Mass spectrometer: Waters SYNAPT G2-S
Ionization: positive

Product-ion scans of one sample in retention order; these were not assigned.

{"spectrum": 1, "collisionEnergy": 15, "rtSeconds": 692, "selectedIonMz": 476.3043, "peaks": [[133.0842,89],[177.1090,36],[202.1215,61],[203.1154,53],[264.7773,100],[375.7735,68],[446.2388,36],[459.2762,45],[460.2783,53],[464.7424,44]]}

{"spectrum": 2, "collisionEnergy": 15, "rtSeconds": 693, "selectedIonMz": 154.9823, "peaks": [[103.0528,14],[114.0480,20],[114.9485,13],[115.0546,69],[117.0617,16],[128.0612,27],[131.0825,22],[141.0498,15],[142.0630,53],[143.0734,100]]}

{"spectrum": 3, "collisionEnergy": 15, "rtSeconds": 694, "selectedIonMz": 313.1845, "peaks": [[100.0473,3],[102.0908,13],[115.0396,17],[159.0644,34],[176.0917,13],[178.1227,2],[216.1228,100],[217.1257,3],[260.1508,4],[271.1633,2]]}

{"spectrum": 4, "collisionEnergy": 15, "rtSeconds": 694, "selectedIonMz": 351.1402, "peaks": [[106.0403,61],[117.0676,59],[132.0555,62],[153.0107,84],[200.8635,75],[206.0885,100],[248.0474,59],[297.0085,66],[336.1964,68],[351.1404,76]]}

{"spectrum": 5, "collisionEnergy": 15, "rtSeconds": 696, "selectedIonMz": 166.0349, "peaks": [[105.0692,64],[120.9755,100],[122.0127,64],[135.0688,38],[137.0075,75],[139.0046,56],[146.0945,40],[148.0240,66],[149.1039,62],[150.0010,51]]}

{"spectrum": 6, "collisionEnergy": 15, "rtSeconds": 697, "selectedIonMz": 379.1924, "peaks": [[100.9865,1],[108.8837,1],[121.0894,2],[211.0358,1],[226.9444,1],[228.9904,1],[318.1689,1],[320.1796,1],[369.3932,1],[379.1931,100]]}

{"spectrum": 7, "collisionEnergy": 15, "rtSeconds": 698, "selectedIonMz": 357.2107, "peaks": [[101.0611,78],[118.9970,80],[155.1546,86],[195.0274,61],[224.1544,67],[238.0788,60],[277.0016,81],[295.0963,65],[320.1718,100],[337.6729,67]]}

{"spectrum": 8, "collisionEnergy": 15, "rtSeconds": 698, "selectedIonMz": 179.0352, "peaks": [[100.1131,10],[103.9552,23],[105.0685,9],[105.9532,16],[120.9821,100],[121.0566,8],[122.9807,29],[123.9815,8],[137.0406,13],[138.9934,21]]}

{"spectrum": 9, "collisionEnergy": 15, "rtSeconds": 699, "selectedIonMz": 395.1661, "peaks": [[132.0892,38],[177.0703,36],[197.0416,52],[237.0455,49],[257.0581,38],[264.1801,38],[367.2015,43],[368.2325,38],[376.4263,45],[395.1704,100]]}

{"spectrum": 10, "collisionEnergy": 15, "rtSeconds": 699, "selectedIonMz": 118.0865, "peaks": [[118.0843,100]]}

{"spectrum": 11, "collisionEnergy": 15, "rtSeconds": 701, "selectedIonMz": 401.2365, "peaks": [[101.0611,72],[133.0885,86],[174.0822,45],[235.8851,48],[240.8558,45],[282.8143,48],[283.2632,100],[283.2689,52],[284.2683,51],[332.7828,65]]}

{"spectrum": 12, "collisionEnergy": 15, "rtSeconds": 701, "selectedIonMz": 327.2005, "peaks": [[115.0909,100],[120.0808,79],[131.0639,76],[153.0922,60],[224.1056,64],[257.1805,67],[264.9838,60],[273.1117,77],[293.9961,72],[294.0674,97]]}

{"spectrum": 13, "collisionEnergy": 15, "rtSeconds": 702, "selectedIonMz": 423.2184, "peaks": [[172.1158,2],[204.1752,1],[290.1640,1],[318.8164,2],[324.3249,1],[379.1812,1],[397.0892,2],[418.2343,1],[418.8883,2],[423.2185,100]]}

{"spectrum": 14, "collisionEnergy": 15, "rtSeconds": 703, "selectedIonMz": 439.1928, "peaks": [[102.0944,28],[160.9349,37],[199.0031,25],[231.1756,45],[250.0951,25],[302.1654,28],[317.1404,29],[336.1140,26],[412.2568,29],[439.1938,100]]}

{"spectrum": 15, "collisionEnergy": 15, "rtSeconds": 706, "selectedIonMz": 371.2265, "peaks": [[176.1184,48],[182.1531,63],[196.9394,100],[203.0524,78],[215.9530,51],[250.9630,50],[277.0070,68],[295.0099,54],[355.0703,76],[358.2129,50]]}

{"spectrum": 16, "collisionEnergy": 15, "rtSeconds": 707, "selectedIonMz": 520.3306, "peaks": [[109.0298,96],[113.1087,79],[133.0906,66],[144.0814,60],[148.0766,100],[177.1131,57],[335.1606,68],[350.8242,72],[389.1277,100],[395.2142,75]]}

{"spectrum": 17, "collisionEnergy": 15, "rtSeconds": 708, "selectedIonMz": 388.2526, "peaks": [[149.0214,76],[164.0703,83],[175.0015,86],[215.1258,87],[271.1258,86],[303.1052,100],[320.1444,78],[364.9515,95],[370.2498,86],[371.2042,90]]}

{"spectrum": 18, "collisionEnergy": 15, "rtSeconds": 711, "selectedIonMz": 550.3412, "peaks": [[196.1480,56],[255.7817,70],[317.1864,64],[338.1532,62],[461.2258,51],[466.8661,51],[480.1485,58],[494.3542,55],[533.3145,100],[543.2811,69]]}

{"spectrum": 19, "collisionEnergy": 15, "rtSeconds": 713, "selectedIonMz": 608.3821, "peaks": [[133.0862,90],[177.1121,28],[327.2036,20],[327.3445,20],[438.5358,18],[591.3387,25],[591.3602,100],[592.3552,29],[603.3525,16],[608.3780,61]]}

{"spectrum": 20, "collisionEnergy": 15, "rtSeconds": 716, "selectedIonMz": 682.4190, "peaks": [[141.0943,91],[181.1368,60],[341.0136,49],[365.1435,55],[551.7141,92],[661.8741,71],[664.3349,100],[668.3596,56],[675.8121,81],[680.3025,60]]}

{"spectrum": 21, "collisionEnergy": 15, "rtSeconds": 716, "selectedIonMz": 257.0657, "peaks": [[108.9901,25],[120.9780,75],[121.0903,34],[136.9717,48],[148.9303,22],[154.9790,28],[154.9857,21],[196.9552,50],[197.0074,100],[207.9917,32]]}

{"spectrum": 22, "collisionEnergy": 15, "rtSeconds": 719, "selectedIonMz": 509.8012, "peaks": [[101.0725,77],[154.1583,76],[183.1929,69],[202.1079,65],[230.0848,59],[320.2390,87],[326.2681,64],[447.7849,56],[467.8337,100],[499.4325,58]]}

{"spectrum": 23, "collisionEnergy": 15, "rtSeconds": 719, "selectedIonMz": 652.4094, "peaks": [[140.0704,65],[210.1221,55],[294.1526,58],[326.2822,66],[371.2263,100],[502.6053,53],[565.1057,74],[595.7426,48],[614.4552,53],[625.2646,55]]}

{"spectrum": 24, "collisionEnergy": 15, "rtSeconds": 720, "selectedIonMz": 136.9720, "peaks": [[105.0703,15],[111.9650,13],[121.0654,100],[121.0874,22],[125.0686,37],[130.9484,44]]}

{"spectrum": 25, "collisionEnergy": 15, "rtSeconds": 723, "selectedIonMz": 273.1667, "peaks": [[118.9981,11],[120.9772,42],[136.9726,100],[137.9721,13],[138.9884,44],[154.9826,38],[155.9831,10],[197.0090,54],[215.0198,17],[273.1677,29]]}

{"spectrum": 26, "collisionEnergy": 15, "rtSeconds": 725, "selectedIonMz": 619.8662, "peaks": [[231.1005,65],[322.2733,78],[365.7285,64],[375.2019,70],[454.3272,100],[467.3082,80],[503.3153,91],[545.3719,62],[579.8229,62],[604.0163,85]]}

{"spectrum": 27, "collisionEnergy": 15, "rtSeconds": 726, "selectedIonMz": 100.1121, "peaks": [[100.1229,100]]}

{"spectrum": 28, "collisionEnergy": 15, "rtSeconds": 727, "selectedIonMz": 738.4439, "peaks": [[177.1145,57],[233.8088,80],[349.3681,44],[382.7278,45],[684.1961,100],[688.4288,65],[720.6765,54],[720.7179,48],[727.5901,69],[730.4526,51]]}

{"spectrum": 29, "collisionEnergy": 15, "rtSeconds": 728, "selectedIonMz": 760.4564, "peaks": [[133.0851,47],[136.0768,41],[214.1028,46],[572.8079,63],[600.8126,59],[693.5247,42],[742.1495,62],[746.9265,44],[755.2522,63],[758.0441,100]]}

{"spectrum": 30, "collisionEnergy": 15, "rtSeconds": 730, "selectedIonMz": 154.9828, "peaks": [[105.0544,74],[105.9095,96],[110.0041,49],[115.1331,72],[125.9800,43],[127.8730,100],[135.9411,70],[143.0695,47],[144.0787,56],[145.9089,60]]}

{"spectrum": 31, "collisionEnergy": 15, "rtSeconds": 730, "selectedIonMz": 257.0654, "peaks": [[120.9772,65],[136.9726,100],[138.9873,34],[154.9822,21],[196.9397,85],[196.9581,33],[197.0088,94],[197.9369,41],[198.9368,17],[214.9479,19]]}

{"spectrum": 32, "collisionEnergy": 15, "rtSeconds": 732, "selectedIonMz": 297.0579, "peaks": [[106.9609,7],[120.9778,34],[136.9722,100],[137.9727,8],[138.9877,45],[154.9823,36],[195.0291,8],[197.0087,69],[198.0104,15],[215.0186,29]]}

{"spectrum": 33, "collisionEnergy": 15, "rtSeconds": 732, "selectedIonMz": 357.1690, "peaks": [[118.9983,84],[137.0074,40],[176.9349,70],[179.0316,58],[179.0361,55],[195.0277,65],[197.0451,46],[277.0013,100],[295.0131,83],[296.0154,43]]}

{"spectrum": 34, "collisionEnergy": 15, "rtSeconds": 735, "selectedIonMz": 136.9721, "peaks": [[121.0754,88],[122.8727,37],[123.0894,51],[124.9311,46],[134.9973,100]]}

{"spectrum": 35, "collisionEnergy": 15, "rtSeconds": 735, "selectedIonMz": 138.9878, "peaks": [[134.7228,100]]}

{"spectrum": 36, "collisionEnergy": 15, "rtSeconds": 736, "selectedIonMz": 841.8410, "peaks": [[120.0821,65],[601.0781,96],[712.7104,100],[746.3932,76],[752.7079,80],[790.7404,98],[799.0485,88],[803.0189,63],[838.0092,92],[841.8481,90]]}

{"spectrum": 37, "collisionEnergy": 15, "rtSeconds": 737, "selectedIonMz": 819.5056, "peaks": [[143.1165,69],[344.1586,50],[542.0865,49],[651.2805,52],[663.6254,70],[666.3627,75],[702.5791,56],[739.4119,96],[786.1141,100],[812.0020,57]]}

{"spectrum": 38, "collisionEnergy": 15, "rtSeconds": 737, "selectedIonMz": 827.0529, "peaks": [[120.0813,58],[129.1000,67],[695.5987,85],[710.3574,62],[714.6086,73],[739.3986,85],[739.9422,100],[750.9759,63],[802.7396,80],[820.0820,70]]}

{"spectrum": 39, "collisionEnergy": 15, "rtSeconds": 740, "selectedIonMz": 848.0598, "peaks": [[120.0822,51],[733.4761,49],[747.5475,54],[797.9346,51],[810.1691,85],[819.4203,52],[821.7573,48],[842.7548,74],[844.8678,100],[844.9748,65]]}

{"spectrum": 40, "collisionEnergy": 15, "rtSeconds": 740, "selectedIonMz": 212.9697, "peaks": [[105.0459,29],[116.9846,38],[125.0957,25],[133.0508,38],[151.0563,51],[151.8618,100],[170.0745,26],[172.0869,28],[195.0249,43],[195.0314,74]]}

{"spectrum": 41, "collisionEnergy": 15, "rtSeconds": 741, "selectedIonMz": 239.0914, "peaks": [[134.9916,29],[138.0462,28],[178.9644,100],[179.9629,34],[180.9614,25],[192.9830,58],[194.9590,73],[195.9602,44],[196.9540,28],[197.0318,25]]}

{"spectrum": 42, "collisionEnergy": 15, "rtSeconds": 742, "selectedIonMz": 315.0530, "peaks": [[121.0219,56],[127.9249,100],[138.8653,44],[142.0930,68],[146.9480,44],[199.2052,55],[203.1340,73],[239.8819,52],[302.0056,47],[303.3418,50]]}

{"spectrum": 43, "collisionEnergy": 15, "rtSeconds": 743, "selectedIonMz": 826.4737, "peaks": [[299.8484,82],[546.3215,54],[580.5231,55],[653.4566,68],[710.8919,61],[728.0154,53],[761.7645,100],[808.4068,71],[822.5687,75],[826.4810,44]]}

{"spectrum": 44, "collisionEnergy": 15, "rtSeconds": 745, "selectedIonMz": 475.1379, "peaks": [[130.0721,8],[192.9821,10],[194.9590,12],[195.9583,8],[220.9885,8],[220.9939,12],[236.9852,11],[283.2675,7],[417.2454,8],[475.1376,100]]}

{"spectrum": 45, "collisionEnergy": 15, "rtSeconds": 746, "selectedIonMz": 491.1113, "peaks": [[139.0761,46],[173.1215,55],[236.9838,100],[250.1306,46],[255.9984,52],[293.1648,49],[294.8848,50],[372.3283,48],[450.1715,52],[475.8749,50]]}

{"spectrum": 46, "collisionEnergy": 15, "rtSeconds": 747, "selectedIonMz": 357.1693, "peaks": [[118.9984,24],[121.0145,9],[137.0078,12],[161.0306,8],[179.0340,100],[180.0350,14],[195.0291,54],[197.0435,14],[255.0648,21],[286.1790,8]]}

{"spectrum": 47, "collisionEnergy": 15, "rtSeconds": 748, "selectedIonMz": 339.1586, "peaks": [[107.0849,57],[123.0915,45],[129.9450,45],[154.1221,100],[181.0577,79],[184.0370,45],[211.1519,51],[304.2089,64],[325.2187,66],[326.9727,61]]}

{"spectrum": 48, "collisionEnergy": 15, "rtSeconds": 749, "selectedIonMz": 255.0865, "peaks": [[134.9938,7],[164.9489,5],[166.9285,7],[179.9363,5],[194.9594,100],[195.0298,12],[195.9593,39],[196.9381,6],[196.9566,25],[212.9702,17]]}

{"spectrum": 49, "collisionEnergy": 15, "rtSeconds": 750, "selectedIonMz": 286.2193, "peaks": [[118.9976,37],[121.0143,28],[134.9911,37],[137.0082,47],[179.0330,29],[195.0282,100],[251.0887,30],[252.9471,93],[268.9786,32],[270.9584,41]]}

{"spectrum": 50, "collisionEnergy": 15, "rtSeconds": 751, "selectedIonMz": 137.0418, "peaks": [[110.0354,49],[113.9354,100],[116.0448,43],[120.9083,43],[122.0203,84],[127.9531,34],[127.9799,83],[129.0242,79],[129.1464,41],[134.8249,39]]}

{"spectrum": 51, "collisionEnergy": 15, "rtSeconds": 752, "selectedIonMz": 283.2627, "peaks": [[118.9977,46],[134.9933,73],[178.9658,33],[180.9444,33],[194.9577,46],[195.0283,100],[208.9736,28],[250.9660,33],[252.9454,57],[283.2622,54]]}

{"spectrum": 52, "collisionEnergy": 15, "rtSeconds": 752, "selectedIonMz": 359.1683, "peaks": [[118.9990,44],[120.9947,41],[179.0347,43],[180.0345,100],[181.0310,59],[195.0284,49],[196.0303,39],[197.0281,56],[206.0118,44],[327.1806,37]]}

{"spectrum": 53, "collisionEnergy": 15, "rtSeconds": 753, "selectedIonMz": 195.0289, "peaks": [[116.9816,8],[116.9857,8],[134.9930,100],[135.0623,9],[135.9929,20],[136.9718,16],[136.9895,21],[137.0425,9],[153.0036,55],[179.0363,9]]}

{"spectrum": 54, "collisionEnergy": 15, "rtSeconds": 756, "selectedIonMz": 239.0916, "peaks": [[124.9228,17],[134.9931,37],[178.9654,79],[179.9634,43],[180.9622,25],[192.9817,42],[194.9604,100],[196.9588,23],[196.9753,17],[222.8148,19]]}

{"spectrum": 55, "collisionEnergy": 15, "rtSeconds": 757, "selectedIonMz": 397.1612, "peaks": [[118.9984,32],[137.0088,18],[179.0344,100],[195.0296,71],[196.0299,21],[197.0442,34],[237.0777,16],[255.0649,19],[381.2940,22],[397.1591,25]]}

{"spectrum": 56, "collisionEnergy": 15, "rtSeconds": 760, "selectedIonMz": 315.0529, "peaks": [[109.0152,51],[111.9264,57],[121.1001,53],[139.1284,61],[151.8889,49],[194.9580,99],[194.9626,65],[195.9623,48],[201.0245,100],[240.2266,55]]}

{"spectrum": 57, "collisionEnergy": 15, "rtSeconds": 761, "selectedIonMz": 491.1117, "peaks": [[168.0862,42],[252.9489,44],[256.9446,100],[332.9723,33],[356.2803,40],[362.1596,37],[388.7992,34],[450.6694,37],[473.3475,35],[477.2625,35]]}

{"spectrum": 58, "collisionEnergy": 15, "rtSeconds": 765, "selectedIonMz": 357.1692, "peaks": [[118.9979,35],[121.0134,13],[137.0096,17],[179.0342,100],[180.0334,10],[195.0290,57],[196.0293,9],[197.0443,20],[219.0671,16],[255.0672,8]]}

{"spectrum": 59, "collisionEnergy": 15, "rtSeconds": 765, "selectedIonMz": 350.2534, "peaks": [[105.0721,7],[115.0573,36],[115.0941,100],[116.0936,16],[117.0747,8],[133.1037,7],[143.0894,28],[144.0917,6],[171.1210,46],[172.1225,7]]}

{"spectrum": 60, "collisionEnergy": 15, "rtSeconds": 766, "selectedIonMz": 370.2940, "peaks": [[118.9986,18],[137.0094,24],[179.0342,100],[192.9799,17],[195.0296,39],[197.0437,28],[213.0414,20],[237.0763,29],[328.9435,22],[330.9213,28]]}
